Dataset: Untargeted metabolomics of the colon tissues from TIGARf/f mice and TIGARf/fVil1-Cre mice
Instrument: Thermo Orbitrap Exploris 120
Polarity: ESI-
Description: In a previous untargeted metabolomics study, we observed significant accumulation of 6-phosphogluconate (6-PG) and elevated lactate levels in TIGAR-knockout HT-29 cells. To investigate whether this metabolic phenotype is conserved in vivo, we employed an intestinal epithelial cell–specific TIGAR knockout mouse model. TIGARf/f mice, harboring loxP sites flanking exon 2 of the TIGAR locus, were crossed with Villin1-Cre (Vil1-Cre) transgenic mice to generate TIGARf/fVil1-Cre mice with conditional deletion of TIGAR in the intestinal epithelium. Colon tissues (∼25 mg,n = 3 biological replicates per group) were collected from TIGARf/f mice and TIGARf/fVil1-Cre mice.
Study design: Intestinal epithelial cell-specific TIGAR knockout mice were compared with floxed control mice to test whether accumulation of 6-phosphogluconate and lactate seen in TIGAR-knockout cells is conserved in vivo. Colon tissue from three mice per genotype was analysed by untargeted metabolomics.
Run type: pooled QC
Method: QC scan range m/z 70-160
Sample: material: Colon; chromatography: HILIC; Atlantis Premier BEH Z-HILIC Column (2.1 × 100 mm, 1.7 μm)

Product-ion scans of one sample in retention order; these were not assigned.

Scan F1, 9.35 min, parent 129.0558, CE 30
major (>10%) | 129.056 / 97.886

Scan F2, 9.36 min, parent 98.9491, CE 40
major (>10%) | 98.949 / 59.014
minor (<10%) | 96.079

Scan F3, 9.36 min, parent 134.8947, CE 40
major (>10%) | 134.895 / 108.032 / 93.021 / 92.025 / 66.010

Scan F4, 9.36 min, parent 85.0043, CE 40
major (>10%) | 70.428 / 62.586 / 61.934 / 61.122

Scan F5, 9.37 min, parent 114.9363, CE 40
major (>10%) | 114.936
minor (<10%) | 65.341 / 54.564

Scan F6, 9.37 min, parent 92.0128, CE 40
major (>10%) | 71.548 / 66.010 / 65.015 / 57.120

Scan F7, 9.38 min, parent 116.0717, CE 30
major (>10%) | 116.072 / 99.926 / 76.987 / 65.000

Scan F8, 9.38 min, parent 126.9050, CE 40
major (>10%) | 126.905
minor (<10%) | 113.023 / 61.988

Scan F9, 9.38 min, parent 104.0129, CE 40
major (>10%) | 104.013
minor (<10%) | 98.229 / 78.772

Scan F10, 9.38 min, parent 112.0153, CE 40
major (>10%) | 112.015 / 68.002

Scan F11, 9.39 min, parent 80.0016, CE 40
major (>10%) | 80.002 / 59.902 / 53.480

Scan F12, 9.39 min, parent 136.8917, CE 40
major (>10%) | 136.892 / 114.059 / 109.843 / 101.091 / 93.035 / 83.930 / 77.011

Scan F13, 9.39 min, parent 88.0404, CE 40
major (>10%) | 88.041
minor (<10%) | 82.090 / 57.276 / 52.910

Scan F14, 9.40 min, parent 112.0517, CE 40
major (>10%) | 112.052
minor (<10%) | 68.002

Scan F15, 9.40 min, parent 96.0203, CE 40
major (>10%) | 96.021
minor (<10%) | 94.502 / 82.708 / 82.234 / 61.501

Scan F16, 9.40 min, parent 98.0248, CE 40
major (>10%) | 98.025
minor (<10%) | 69.453 / 64.387 / 62.189

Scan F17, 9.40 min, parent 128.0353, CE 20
major (>10%) | 128.035
minor (<10%) | 99.994 / 61.941

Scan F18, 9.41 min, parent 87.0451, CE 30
major (>10%) | 87.045 / 73.983 / 71.896

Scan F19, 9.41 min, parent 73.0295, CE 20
major (>10%) | 69.725 / 57.993 / 56.551

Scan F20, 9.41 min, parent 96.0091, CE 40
major (>10%) | 96.009 / 77.969 / 63.065

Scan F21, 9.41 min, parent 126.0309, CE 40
major (>10%) | 126.031 / 84.877 / 50.949

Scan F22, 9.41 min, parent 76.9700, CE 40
major (>10%) | 76.970

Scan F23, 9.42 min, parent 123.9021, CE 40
major (>10%) | 123.902 / 79.958
minor (<10%) | 114.916 / 80.955

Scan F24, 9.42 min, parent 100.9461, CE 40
major (>10%) | 100.946
minor (<10%) | 59.014

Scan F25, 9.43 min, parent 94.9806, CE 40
major (>10%) | 94.981 / 76.970
minor (<10%) | 78.814 / 64.772 / 61.788 / 60.584

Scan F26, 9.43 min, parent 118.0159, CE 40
major (>10%) | 118.016 / 100.926 / 90.010
minor (<10%) | 76.970 / 66.010

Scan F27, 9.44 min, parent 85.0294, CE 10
major (>10%) | 85.030 / 57.993

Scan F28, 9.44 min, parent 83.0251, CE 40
major (>10%) | 83.025
minor (<10%) | 68.477 / 68.002

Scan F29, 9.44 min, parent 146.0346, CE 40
major (>10%) | 146.036 / 66.010 / 61.988
minor (<10%) | 119.024 / 118.016 / 92.013

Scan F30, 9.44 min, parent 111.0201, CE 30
major (>10%) | 111.020 / 61.989 / 61.061

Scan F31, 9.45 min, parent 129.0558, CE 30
major (>10%) | 70.294 / 59.654 / 51.461

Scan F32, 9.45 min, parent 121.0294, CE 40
major (>10%) | 121.028 / 94.024 / 94.018 / 93.021 / 78.968 / 65.015

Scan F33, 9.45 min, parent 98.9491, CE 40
major (>10%) | 98.949 / 59.014
minor (<10%) | 95.833

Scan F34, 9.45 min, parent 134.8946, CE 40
major (>10%) | 134.895 / 108.031 / 93.021 / 66.010
minor (<10%) | 99.926 / 92.026 / 77.091

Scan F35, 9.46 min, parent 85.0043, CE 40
major (>10%) | 54.047

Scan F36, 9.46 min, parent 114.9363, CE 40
major (>10%) | 114.936
minor (<10%) | 100.063 / 71.050

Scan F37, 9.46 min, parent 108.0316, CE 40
major (>10%) | 108.031 / 92.098 / 66.010

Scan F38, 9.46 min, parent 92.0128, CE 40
major (>10%) | 66.010 / 65.014 / 60.054 / 55.911 / 53.903

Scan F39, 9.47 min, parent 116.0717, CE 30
major (>10%) | 116.072 / 99.926

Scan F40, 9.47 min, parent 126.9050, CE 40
major (>10%) | 126.905
minor (<10%) | 76.913 / 61.988 / 59.014 / 51.976
